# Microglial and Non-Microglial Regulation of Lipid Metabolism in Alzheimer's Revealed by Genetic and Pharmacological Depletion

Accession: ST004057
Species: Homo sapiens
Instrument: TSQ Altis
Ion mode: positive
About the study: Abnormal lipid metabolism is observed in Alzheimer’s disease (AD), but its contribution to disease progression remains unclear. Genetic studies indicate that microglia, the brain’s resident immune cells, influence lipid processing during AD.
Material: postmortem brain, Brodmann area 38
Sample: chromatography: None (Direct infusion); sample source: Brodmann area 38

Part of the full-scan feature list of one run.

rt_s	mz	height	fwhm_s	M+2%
33	541.2	1.3e5	3	-
33	202.1	1.3e5	6	-
33	551.9	1.2e5	5	-
33	412.2	1.1e5	3	-
33	344.2	1.1e5	6	-
34	301.1	1.7e6	3	-
34	233.0	1.5e6	3	-
34	305.1	1.3e6	2	17
34	289.1	8.0e5	6	23
34	299.1	6.4e5	3	-
34	286.1	5.3e5	4	-
34	283.1	4.9e5	6	-
34	304.2	4.5e5	2	-
34	311.1	4.4e5	2	-
34	223.1	4.0e5	5	-
34	297.2	3.1e5	3	-
34	309.1	3.1e5	2	-
34	230.1	2.5e5	5	-
34	287.1	2.4e5	5	-
34	235.1	2.4e5	3	-
34	232.0	2.3e5	5	-
34	295.1	2.1e5	3	-
34	479.2	1.7e5	4	-
34	282.1	1.5e5	6	-
34	293.2	1.4e5	3	-
34	558.2	1.2e5	5	-
34	284.0	3.3e6	6	-
34	204.0	2.2e6	6	-
34	285.0	1.4e6	5	-
34	399.5	3.4e5	2	26
34	563.3	2.5e5	3	-
34	407.1	2.0e5	6	-
34	405.2	1.9e5	6	-
34	565.4	1.8e5	6	-
34	560.5	1.5e5	3	-
34	566.1	1.5e5	12	-
34	528.5	1.3e5	5	-
34	574.0	1.3e5	6	-
34	526.3	1.2e5	5	-
34	527.3	1.1e5	3	-
34	562.1	1.1e5	12	-
35	225.0	5.4e5	4	28
35	393.2	4.8e5	3	20
35	391.2	2.0e5	5	-
35	557.3	1.2e5	7	-
35	228.1	1.2e5	4	-
35	555.7	1.2e5	6	-
35	484.3	1.2e5	4	-
35	396.2	1.1e5	5	-
35	397.3	1.1e5	2	-
36	279.1	1.7e7	6	9
36	365.1	7.3e6	6	4
36	229.1	2.4e6	5	-
36	379.2	5.1e5	3	-
36	363.2	4.8e5	6	-
36	207.0	4.1e5	4	-
36	569.3	2.0e5	3	-
36	359.1	2.0e5	10	-
36	586.2	1.9e5	2	-
36	589.5	1.7e5	3	-
36	585.4	1.5e5	6	-
36	353.2	1.5e5	3	17
36	580.5	1.5e5	10	-
36	496.3	1.4e5	4	-
36	355.2	1.4e5	3	-
36	587.1	1.4e5	3	-
36	575.0	1.3e5	8	-
36	591.1	1.2e5	3	-
36	356.4	1.2e5	4	-
36	592.0	1.2e5	5	-
36	578.8	1.1e5	4	-
37	349.1	3.8e6	3	10
37	301.1	2.1e6	3	-
37	304.2	5.6e5	3	-
37	311.1	5.1e5	3	-
37	307.1	4.4e5	3	-
37	309.1	4.2e5	3	-
37	574.4	2.9e5	4	-
37	313.1	2.9e5	3	-
37	348.1	2.7e5	3	-
37	567.6	1.8e5	6	-
37	571.3	1.5e5	7	-
37	300.1	1.4e5	7	-
37	571.7	1.3e5	9	-
37	559.5	1.2e5	8	-
37	347.2	1.2e5	3	-
37	578.1	1.2e5	9	-
37	572.3	1.2e5	6	-
37	568.4	1.2e5	10	-
37	576.6	1.1e5	3	-
38	245.1	3.2e6	3	6
38	213.1	1.3e6	3	-
38	253.1	4.9e5	3	-
38	249.1	4.5e5	3	-
38	211.1	3.8e5	3	-
38	243.0	3.7e5	3	-
38	547.5	3.7e5	3	-
38	212.1	3.5e5	3	-
38	244.0	3.2e5	3	-
38	257.1	3.1e5	3	-
38	242.0	2.9e5	3	-
38	241.1	2.8e5	3	-
38	519.3	2.3e5	3	-
38	251.1	2.2e5	3	-
38	550.3	2.0e5	3	-
38	553.2	2.0e5	4	-
38	573.4	1.9e5	6	-
38	576.2	1.8e5	4	-
38	255.0	1.6e5	3	-
38	555.2	1.4e5	5	-
38	520.2	1.4e5	5	-
38	404.4	1.3e5	3	-
38	510.3	1.3e5	3	-
38	361.1	1.3e5	6	-
38	567.0	1.1e5	6	-
38	273.1	9.9e5	3	14
38	268.0	9.2e5	4	-
38	327.2	8.2e5	4	-
38	271.1	4.7e5	3	-
38	269.1	3.9e5	3	-
38	548.4	3.4e5	4	-
38	551.3	2.8e5	4	-
38	277.1	2.6e5	3	-
38	552.3	2.4e5	4	-
38	325.1	2.0e5	4	-
38	270.0	2.0e5	3	-
38	329.2	1.9e5	3	-
39	379.2	9.0e5	3	9
39	581.6	2.8e5	6	-
39	360.1	2.8e5	6	-
39	583.4	2.2e5	3	-
39	369.2	2.1e5	6	-
39	393.2	2.1e5	3	-
39	546.3	2.1e5	4	-
39	375.2	1.9e5	3	-
39	377.2	1.7e5	3	-
39	591.0	1.3e5	5	-
39	587.7	1.2e5	6	-
39	373.1	1.2e5	8	-
39	371.2	1.1e5	7	-
40	305.1	9.5e5	4	-
40	295.1	8.0e5	4	-
40	299.0	6.5e5	4	-
40	293.1	4.3e5	2	-
40	297.1	3.8e5	3	-
40	296.1	3.1e5	3	-
40	595.4	2.1e5	4	-
40	302.1	2.0e5	5	-
40	566.5	2.0e5	4	-
40	565.4	1.9e5	5	-
40	569.0	1.8e5	3	-
40	564.6	1.8e5	2	-
40	599.5	1.2e5	5	-
40	202.1	1.2e5	3	-
41	349.1	2.8e6	3	-
41	204.0	2.1e6	3	-
41	205.0	7.4e5	3	-
41	207.1	4.6e5	3	-
41	338.1	3.7e5	3	-
41	339.1	2.8e5	3	23
41	201.0	2.7e5	3	-
41	596.3	2.5e5	5	-
41	582.4	2.4e5	7	-
41	211.1	2.3e5	3	-
41	599.2	2.3e5	4	-
41	209.0	2.2e5	3	-
41	598.0	1.6e5	5	-
41	355.2	1.6e5	4	-
41	453.2	1.5e5	4	-
41	333.1	1.4e5	3	-
41	203.1	1.3e5	3	-
41	561.3	1.3e5	9	-
41	343.1	1.2e5	2	-
41	566.2	1.2e5	8	-
41	559.1	1.1e5	10	-
41	348.1	1.1e5	4	-
42	304.2	2.6e5	5	-
42	303.1	1.9e5	5	-
42	212.0	1.9e5	2	-
42	558.4	1.2e5	4	-
42	229.1	2.1e6	5	4
42	283.9	1.9e6	3	-
42	233.0	1.4e6	3	12
42	289.1	1.1e6	3	-
42	285.1	7.9e5	3	-
42	281.1	6.4e5	3	-
42	275.1	5.2e5	3	-
42	283.1	5.1e5	3	-
42	286.1	4.9e5	3	-
42	225.1	4.0e5	3	-
42	227.0	3.7e5	3	-
42	291.2	2.3e5	3	-
42	277.1	2.1e5	3	-
42	287.1	1.9e5	3	-
42	519.3	1.8e5	3	-
42	226.0	1.4e5	3	-
42	274.2	1.4e5	3	-
42	228.0	1.3e5	3	-
42	518.3	1.2e5	5	-
42	523.3	1.2e5	4	-
43	217.0	1.5e6	3	22
43	221.1	3.2e5	3	-
43	552.4	2.8e5	3	-
43	563.5	2.4e5	5	-
43	223.1	2.4e5	2	-
43	551.2	2.3e5	3	-
43	549.3	2.1e5	3	-
43	216.1	1.9e5	3	-
43	425.2	1.8e5	4	-
43	220.1	1.8e5	2	-
43	554.3	1.5e5	3	-
43	421.1	1.4e5	4	-
43	550.4	1.3e5	3	-
43	551.7	1.2e5	4	-
44	321.1	1.5e6	3	11
44	393.2	4.1e5	4	-
44	311.1	3.5e5	3	-
44	595.4	2.7e5	3	-
44	569.4	2.5e5	6	-
44	313.1	2.4e5	3	-
44	502.3	1.8e5	2	-
44	319.1	1.6e5	4	-
44	581.2	1.6e5	4	-
44	579.6	1.6e5	3	-
44	392.0	1.6e5	6	-
44	586.6	1.6e5	7	-
44	589.5	1.5e5	4	-
44	325.1	1.5e5	3	-
44	395.2	1.4e5	6	-
45	349.1	4.9e6	3	5
45	249.1	5.4e5	3	-
45	348.2	4.0e5	3	-
45	251.1	2.5e5	3	-
45	345.1	2.2e5	3	-
45	496.3	2.1e5	4	-
45	347.1	1.7e5	4	-
45	355.1	1.4e5	4	-
46	263.1	1.2e7	3	4
46	261.0	7.4e6	2	-
46	257.1	8.5e5	6	28
46	273.1	5.0e5	3	-
46	267.0	3.3e5	3	-
46	269.0	3.2e5	3	-
46	437.2	2.4e5	2	-
46	547.5	1.7e5	8	-
46	274.1	1.6e5	3	-
46	565.1	1.4e5	5	-
46	446.1	1.3e5	4	-
46	389.2	1.2e5	4	-
46	343.2	1.2e5	5	-
47	337.0	3.0e6	2	6
47	229.1	2.6e6	3	5
47	233.0	8.1e5	3	-
47	225.0	5.2e5	3	-
47	223.0	4.1e5	3	-
47	227.0	3.6e5	3	-
47	221.1	3.2e5	3	-
47	228.1	1.9e5	3	-
47	226.1	1.6e5	3	-
47	232.0	1.6e5	3	-
47	590.6	1.5e5	4	-
47	599.5	1.3e5	5	-
47	204.0	1.4e6	3	-
47	327.2	9.1e5	5	-
47	205.0	8.2e5	3	-
47	207.0	3.9e5	3	-
47	329.1	2.9e5	2	-
47	206.0	2.9e5	4	-
47	591.7	2.5e5	3	-
47	325.2	2.2e5	3	-
47	255.1	2.1e5	3	-
47	253.1	2.1e5	4	-
47	335.1	1.9e5	2	-
47	201.1	1.9e5	3	-
47	593.2	1.7e5	4	-
47	331.1	1.6e5	3	-
47	333.1	1.2e5	2	-
47	326.2	1.2e5	3	-
47	530.3	1.1e5	6	-
47	479.2	1.1e5	2	-
47	528.0	1.1e5	3	-
47	381.3	1.1e5	3	-
48	283.9	2.1e6	6	8
48	301.1	1.5e6	3	6
48	289.1	1.1e6	3	13
48	281.1	1.0e6	6	-
48	321.1	9.6e5	3	-
48	307.1	8.1e5	3	-
48	309.1	4.1e5	3	-
48	283.1	4.1e5	6	-
48	311.2	4.0e5	3	-
48	299.0	2.6e5	3	-
48	313.1	2.4e5	3	-
48	304.1	2.0e5	3	-
48	317.1	1.8e5	4	-
48	296.1	1.7e5	4	-
48	297.1	1.6e5	5	-
48	507.2	1.6e5	3	-
48	552.3	1.5e5	6	-
48	505.3	1.4e5	9	-
48	540.8	1.4e5	4	-
48	508.1	1.3e5	5	-
48	502.2	1.3e5	2	-
48	319.0	1.3e5	3	-
48	315.1	1.3e5	3	-
48	550.3	1.3e5	6	-
48	287.1	1.3e5	4	-
48	506.3	1.3e5	3	-
49	245.1	2.6e6	4	8
49	213.1	1.4e6	3	-
49	217.0	1.1e6	3	21
49	249.1	5.8e5	3	-
49	239.1	5.8e5	3	-
49	214.1	3.9e5	3	-
49	519.3	2.9e5	3	-
49	212.2	2.8e5	3	-
49	215.0	2.8e5	3	-
49	251.1	2.6e5	3	-
49	211.2	2.5e5	3	-
49	518.2	2.1e5	3	-
49	574.0	2.1e5	4	-
49	574.9	2.1e5	6	-
49	244.1	1.7e5	3	-
49	576.3	1.4e5	3	-
49	216.0	1.3e5	3	-
49	505.1	1.2e5	4	-
49	517.1	1.2e5	6	-
50	268.0	2.4e6	3	8
50	273.1	8.6e5	2	-
50	271.1	5.2e5	2	-
50	295.1	3.3e5	5	-
50	274.1	3.0e5	2	-
50	532.3	2.8e5	3	-
50	393.1	1.8e5	3	-
50	293.1	1.7e5	3	-
50	369.2	1.5e5	3	-
50	531.2	1.3e5	6	-
50	535.3	1.2e5	4	-
50	392.1	1.2e5	3	-
50	537.2	1.1e5	7	-
51	279.1	2.4e7	5	-
51	233.0	2.1e6	4	25
51	262.0	2.0e6	3	-
51	264.1	1.2e6	3	-
51	267.1	3.2e5	3	-
51	544.3	2.8e5	8	-
51	548.3	2.7e5	2	-
51	546.3	2.3e5	2	-
51	547.2	2.2e5	2	-
51	243.0	2.1e5	3	-
51	551.4	2.0e5	4	-
51	545.3	2.0e5	5	-
51	542.0	1.8e5	6	-
51	597.4	1.6e5	9	-
51	242.0	1.5e5	6	-
51	541.3	1.4e5	3	-
51	599.3	1.4e5	2	-
51	349.2	3.0e6	2	26
51	366.0	1.3e6	2	-
51	204.0	1.2e6	3	4
51	277.1	6.3e5	2	-
51	207.0	3.5e5	3	-
51	413.3	2.8e5	4	-
51	363.2	2.6e5	3	-
51	353.2	2.5e5	5	-
51	555.5	2.1e5	6	-
51	556.5	1.8e5	4	-
51	589.3	1.7e5	3	-
51	209.0	1.7e5	3	-
51	416.0	1.5e5	6	-
51	437.2	1.5e5	3	-
51	554.4	1.3e5	4	-
51	417.2	1.2e5	5	-
51	419.2	1.2e5	3	-
51	429.2	1.1e5	4	-
52	229.1	3.8e6	4	7
52	321.1	2.2e6	3	-
52	239.0	7.1e5	3	29
52	237.0	5.3e5	3	-
52	232.0	5.0e5	4	-
52	227.0	3.2e5	3	-
52	319.1	3.0e5	3	-
52	580.3	2.4e5	6	-
52	579.3	2.3e5	4	-
52	317.1	2.2e5	5	-
52	590.5	1.8e5	6	-
52	577.3	1.8e5	3	-
52	577.9	1.6e5	6	-
52	578.4	1.6e5	6	-
52	228.0	1.4e5	5	-
52	584.5	1.3e5	4	-
52	320.1	1.3e5	6	-
52	582.9	1.2e5	5	-
52	496.3	1.1e5	3	-
53	596.0	1.9e5	5	-
53	590.1	1.5e5	5	-
53	588.3	1.5e5	5	-
53	507.3	1.3e5	4	-
53	593.2	1.2e5	3	-
54	263.1	1.3e7	4	7
